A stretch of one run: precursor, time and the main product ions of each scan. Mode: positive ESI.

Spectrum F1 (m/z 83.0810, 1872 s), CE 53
mass,intensity
58.920,23
59.050,37
70.025,27
74.096,100

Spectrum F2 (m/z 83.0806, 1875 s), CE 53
mass,intensity
56.867,72
57.316,75
72.192,100

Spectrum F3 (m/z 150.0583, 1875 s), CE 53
mass,intensity
56.050,100
92.006,57
102.054,66
104.053,84

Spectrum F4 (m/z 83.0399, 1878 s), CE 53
mass,intensity
53.756,100
57.297,84
71.443,87

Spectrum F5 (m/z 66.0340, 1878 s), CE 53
mass,intensity
51.026,4
52.232,4
59.028,5
66.034,100

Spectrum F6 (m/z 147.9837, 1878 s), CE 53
mass,intensity
52.657,55
53.109,44
65.420,50
66.715,49
85.597,51
92.003,100

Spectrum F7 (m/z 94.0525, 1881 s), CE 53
mass,intensity
53.026,100
60.789,73
88.326,77

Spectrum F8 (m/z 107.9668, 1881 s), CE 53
mass,intensity
89.061,66
92.003,100

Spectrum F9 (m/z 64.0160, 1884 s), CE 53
mass,intensity
53.443,52
55.402,44
64.018,100

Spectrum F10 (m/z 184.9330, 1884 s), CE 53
mass,intensity
54.891,68
58.149,58
62.190,69
92.002,100
96.864,82
101.196,80
111.360,79
130.946,83
175.323,73

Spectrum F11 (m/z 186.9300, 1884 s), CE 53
mass,intensity
51.199,41
64.421,49
70.065,46
72.771,49
87.822,50
92.002,100
134.269,72
141.926,56

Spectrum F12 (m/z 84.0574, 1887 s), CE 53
mass,intensity
54.591,40
56.050,100
61.644,41

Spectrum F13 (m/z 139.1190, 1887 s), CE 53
mass,intensity
92.110,76
98.061,100
104.268,42
121.040,89

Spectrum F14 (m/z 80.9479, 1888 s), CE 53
mass,intensity
53.998,48
54.034,100
55.055,2
67.029,2
69.896,2

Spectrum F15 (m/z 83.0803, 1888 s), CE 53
mass,intensity
50.204,86
58.728,85
59.632,82
64.645,96
66.824,83
71.475,100
74.270,90
77.252,92

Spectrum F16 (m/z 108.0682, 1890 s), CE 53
mass,intensity
56.994,100
65.909,96

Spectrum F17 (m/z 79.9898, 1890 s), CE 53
mass,intensity
56.476,85
56.747,95
57.349,82
60.560,99
73.716,100

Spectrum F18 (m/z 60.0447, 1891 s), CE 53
mass,intensity
51.373,5
60.045,100

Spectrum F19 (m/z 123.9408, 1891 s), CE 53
mass,intensity
77.091,100
116.016,48

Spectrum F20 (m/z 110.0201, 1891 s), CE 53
mass,intensity
59.002,80
92.006,100
96.937,98

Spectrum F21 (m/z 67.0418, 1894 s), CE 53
mass,intensity
59.385,84
62.500,100

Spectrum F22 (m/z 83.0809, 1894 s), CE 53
mass,intensity
63.469,90
64.058,100
65.171,85
70.591,95
75.796,89

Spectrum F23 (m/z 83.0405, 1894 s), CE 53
mass,intensity
51.198,100
56.606,77
58.883,95
63.465,87
66.098,82
74.618,91

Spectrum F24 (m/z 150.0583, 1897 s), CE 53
mass,intensity
56.050,90
61.011,100
102.888,41
104.053,55

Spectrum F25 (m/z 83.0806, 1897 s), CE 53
mass,intensity
57.207,100
62.914,99
71.253,95

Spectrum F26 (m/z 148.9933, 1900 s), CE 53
mass,intensity
57.209,97
60.166,97
62.797,100

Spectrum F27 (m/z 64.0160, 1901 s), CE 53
mass,intensity
60.564,100

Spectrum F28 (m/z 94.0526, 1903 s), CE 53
mass,intensity
51.632,56
52.019,100
63.478,64
94.052,81

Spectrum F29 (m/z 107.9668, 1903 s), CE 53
mass,intensity
51.915,76
58.057,89
71.998,100

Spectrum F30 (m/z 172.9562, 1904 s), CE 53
mass,intensity
61.496,4
69.462,3
86.096,100
92.003,4
132.102,23
160.655,4

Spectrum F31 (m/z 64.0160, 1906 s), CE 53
mass,intensity
52.332,38
53.229,40
58.314,46
58.698,41
64.018,100

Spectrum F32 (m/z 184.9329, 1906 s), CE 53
mass,intensity
80.032,41
92.002,100
119.008,50
170.202,47

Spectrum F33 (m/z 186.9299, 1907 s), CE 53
mass,intensity
59.151,71
59.875,64
64.542,66
72.210,74
92.004,100
106.618,65
118.214,73
119.046,82

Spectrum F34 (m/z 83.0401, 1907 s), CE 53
mass,intensity
58.088,97
64.007,99
75.019,100

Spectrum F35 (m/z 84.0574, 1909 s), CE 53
mass,intensity
56.050,100
64.500,36
68.543,45
80.536,37

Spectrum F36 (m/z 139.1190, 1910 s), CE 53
mass,intensity
72.009,41
92.004,100
92.110,92
98.060,98
121.040,93

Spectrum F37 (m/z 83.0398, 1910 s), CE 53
mass,intensity
58.302,97
59.533,100

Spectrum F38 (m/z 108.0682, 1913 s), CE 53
mass,intensity
63.000,100
67.042,92

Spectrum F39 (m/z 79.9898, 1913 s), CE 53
mass,intensity
58.079,93
62.361,100
64.238,96
66.643,92

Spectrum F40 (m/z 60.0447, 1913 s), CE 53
mass,intensity
56.336,5
56.349,5
60.045,100

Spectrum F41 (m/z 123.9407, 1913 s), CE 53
mass,intensity
54.171,69
69.238,93
76.187,83
83.384,88
100.846,86
117.465,100

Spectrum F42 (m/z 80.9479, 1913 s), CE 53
mass,intensity
53.209,1
53.998,39
54.034,100
54.783,2
56.417,2

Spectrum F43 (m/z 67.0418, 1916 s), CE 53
mass,intensity
57.081,93
61.219,100

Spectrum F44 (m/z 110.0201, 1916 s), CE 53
mass,intensity
51.235,44
53.327,49
56.181,58
56.288,42
62.510,45
64.997,71
66.240,49
71.254,57
85.612,51
88.664,53
92.004,100
94.474,57
107.704,50

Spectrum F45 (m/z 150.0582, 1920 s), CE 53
mass,intensity
56.050,100
61.011,75
67.918,48
104.053,55
110.118,50

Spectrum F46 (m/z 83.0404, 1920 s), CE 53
mass,intensity
52.483,100
64.126,78
73.703,99

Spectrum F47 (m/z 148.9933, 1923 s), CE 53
mass,intensity
66.686,96
73.995,80
92.001,92
96.910,100
104.390,91
112.606,91

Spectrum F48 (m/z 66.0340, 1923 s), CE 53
mass,intensity
50.177,4
50.880,4
51.529,4
52.207,4
52.455,4
54.385,4
54.453,4
54.792,4
55.042,4
55.239,4
55.286,4
56.459,4
56.944,4
60.214,4
60.392,4
60.473,4
63.105,4
66.034,100

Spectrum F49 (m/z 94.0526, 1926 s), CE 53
mass,intensity
53.026,57
86.911,59
94.052,100

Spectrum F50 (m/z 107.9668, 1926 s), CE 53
mass,intensity
51.230,77
56.850,82
89.900,100
91.312,96

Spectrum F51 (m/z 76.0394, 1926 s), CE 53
mass,intensity
58.065,100

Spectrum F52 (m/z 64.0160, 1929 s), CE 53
mass,intensity
50.675,57
55.204,60
58.276,55
58.718,52
59.873,53
59.889,56
64.018,100

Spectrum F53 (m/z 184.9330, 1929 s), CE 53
mass,intensity
61.415,47
85.339,59
92.004,100
171.454,60

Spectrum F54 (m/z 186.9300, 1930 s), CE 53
mass,intensity
62.929,51
66.899,30
92.001,100
100.052,32

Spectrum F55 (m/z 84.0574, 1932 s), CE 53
mass,intensity
50.651,49
53.260,49
53.739,47
53.852,43
54.191,50
56.050,100
58.539,58
74.728,51
80.329,51

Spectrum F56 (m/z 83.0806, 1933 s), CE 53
mass,intensity
57.869,77
69.573,79
75.582,100

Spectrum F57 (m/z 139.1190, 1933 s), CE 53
mass,intensity
92.110,45
93.045,27
98.060,72
121.040,100

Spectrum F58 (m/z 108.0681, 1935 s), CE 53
mass,intensity
60.081,80
81.045,100

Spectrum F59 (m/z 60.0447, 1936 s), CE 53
mass,intensity
50.001,4
60.045,100

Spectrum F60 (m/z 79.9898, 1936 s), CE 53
mass,intensity
55.510,95
57.531,89
61.161,100
64.949,94

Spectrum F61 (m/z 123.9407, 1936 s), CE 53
mass,intensity
56.947,33
77.091,100

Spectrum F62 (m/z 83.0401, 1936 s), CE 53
mass,intensity
50.578,88
55.204,80
73.695,84
74.546,100
78.160,83

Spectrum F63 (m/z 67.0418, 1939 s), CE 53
mass,intensity
51.279,77
55.654,100
58.346,87
61.069,93
64.004,86

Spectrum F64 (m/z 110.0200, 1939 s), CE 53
mass,intensity
63.043,81
92.003,100

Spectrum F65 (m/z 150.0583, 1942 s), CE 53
mass,intensity
56.050,80
61.011,100
79.983,40
92.000,34
104.053,66

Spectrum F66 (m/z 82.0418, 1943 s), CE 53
mass,intensity
55.038,100
59.648,65

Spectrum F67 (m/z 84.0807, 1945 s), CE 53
mass,intensity
56.050,76
84.081,100

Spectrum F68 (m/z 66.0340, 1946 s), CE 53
mass,intensity
53.517,5
54.409,6
56.191,6
60.069,5
66.034,100

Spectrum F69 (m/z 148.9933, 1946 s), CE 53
mass,intensity
54.643,70
65.134,69
83.032,84
92.003,100
111.092,81
115.166,79

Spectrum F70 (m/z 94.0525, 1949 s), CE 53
mass,intensity
54.983,82
58.027,100
67.042,90
75.993,80

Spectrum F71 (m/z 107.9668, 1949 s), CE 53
mass,intensity
60.137,80
63.000,100
66.776,83
82.412,82
94.747,92

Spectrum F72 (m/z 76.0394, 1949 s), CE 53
mass,intensity
58.065,100
68.064,75

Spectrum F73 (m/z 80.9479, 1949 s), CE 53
mass,intensity
53.998,46
54.034,100
67.029,2

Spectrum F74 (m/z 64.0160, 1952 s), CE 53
mass,intensity
50.314,61
54.145,55
54.815,57
64.018,100

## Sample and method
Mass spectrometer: Thermo Q Exactive Orbitrap
Run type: pooled QC
Sample: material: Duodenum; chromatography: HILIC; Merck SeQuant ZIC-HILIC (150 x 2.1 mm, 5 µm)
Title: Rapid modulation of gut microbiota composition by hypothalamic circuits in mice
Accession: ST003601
